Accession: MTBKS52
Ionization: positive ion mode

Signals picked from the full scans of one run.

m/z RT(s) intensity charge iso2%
394.210 298 1.0e1 - -
331.164 298 2.0e1 - -
111.986 298 1.5e1 - -
578.159 299 4.7e1 - -
700.184 299 3.4e1 - -
110.019 299 1.4e1 - -
156.967 299 1.2e1 - -
114.971 299 8.1e0 - -
510.236 301 4.6e1 - -
189.094 301 3.7e1 - -
734.133 301 2.0e1 - -
805.222 301 6.1e0 - -
569.827 302 3.9e1 - -
493.140 302 2.1e1 - -
159.971 302 1.1e1 - -
111.518 302 6.1e0 - -
186.962 303 4.1e1 - -
801.215 303 2.9e1 - -
738.118 303 2.5e1 - -
589.190 303 3.5e1 - -
128.955 305 5.0e1 - -
169.978 305 1.3e1 - -
110.023 305 1.5e1 - -
478.120 306 1.2e1 - -
112.962 306 1.2e1 - -
479.104 306 7.1e0 - -
100.511 306 1.4e1 - -
201.016 306 6.1e0 - -
158.005 307 1.6e1 - -
163.057 307 7.1e0 - -
551.181 307 2.3e1 - -
838.392 307 1.8e1 - -
145.933 307 1.2e1 - -
358.275 308 2.0e1 - -
838.414 308 1.8e1 - -
145.929 308 8.4e0 - -
209.155 308 2.7e1 - -
133.103 308 2.5e1 - -
112.020 308 2.1e1 - -
393.204 309 3.7e1 - -
112.959 310 1.2e1 - -
594.274 310 4.6e1 - -
640.197 310 2.9e1 - -
607.168 310 2.4e1 - -
111.983 311 1.8e1 - -
609.183 311 6.1e0 - -
433.126 312 4.3e1 - -
100.508 312 1.3e1 - -
128.954 313 4.5e1 - -
619.250 313 1.2e1 - -
757.195 313 1.1e1 - -
156.973 313 6.9e0 - -
154.993 313 1.5e1 - -
769.166 314 3.4e1 - -
263.979 314 2.4e1 - -
448.039 314 1.1e1 - -
105.035 314 2.3e1 - -
891.176 315 4.3e1 - -
843.170 315 1.4e1 - -
139.993 316 1.4e1 - -
1036.208 317 1.1e1 - -
1040.188 317 4.7e1 - -
590.081 317 3.0e1 - -
1533.319 317 1.9e1 - -
639.183 317 7.1e0 - -
757.211 318 2.9e1 - -
633.095 318 2.5e1 - -
330.085 318 1.9e1 - -
508.131 319 2.0e1 - -
861.192 319 1.8e1 - -
799.172 320 4.6e1 1 -
771.221 320 2.9e1 - -
846.232 320 2.7e1 - -
149.134 321 1.9e1 - -
191.149 321 9.6e0 - -
594.282 321 7.1e0 - -
195.142 321 4.2e1 - -
133.104 321 1.1e1 - -
112.961 322 9.8e0 - -
111.983 322 1.9e1 - -
868.288 323 7.1e0 - -
782.874 323 6.1e0 - -
100.512 323 1.4e1 - -
241.890 323 1.0e1 - -
186.961 324 4.8e1 - -
815.214 324 2.1e1 - -
867.266 324 1.6e1 - -
158.006 324 1.7e1 - -
100.508 324 1.4e1 - -
139.986 325 1.0e1 - -
171.995 325 1.6e1 - -
143.961 326 9.1e0 - -
169.982 326 1.8e1 - -
112.961 327 1.3e1 - -
685.187 328 1.8e1 - -
492.133 328 9.1e0 - -
140.998 329 1.1e1 - -
175.149 329 3.2e1 - -
145.934 330 1.3e1 - -
283.160 330 1.0e1 - -
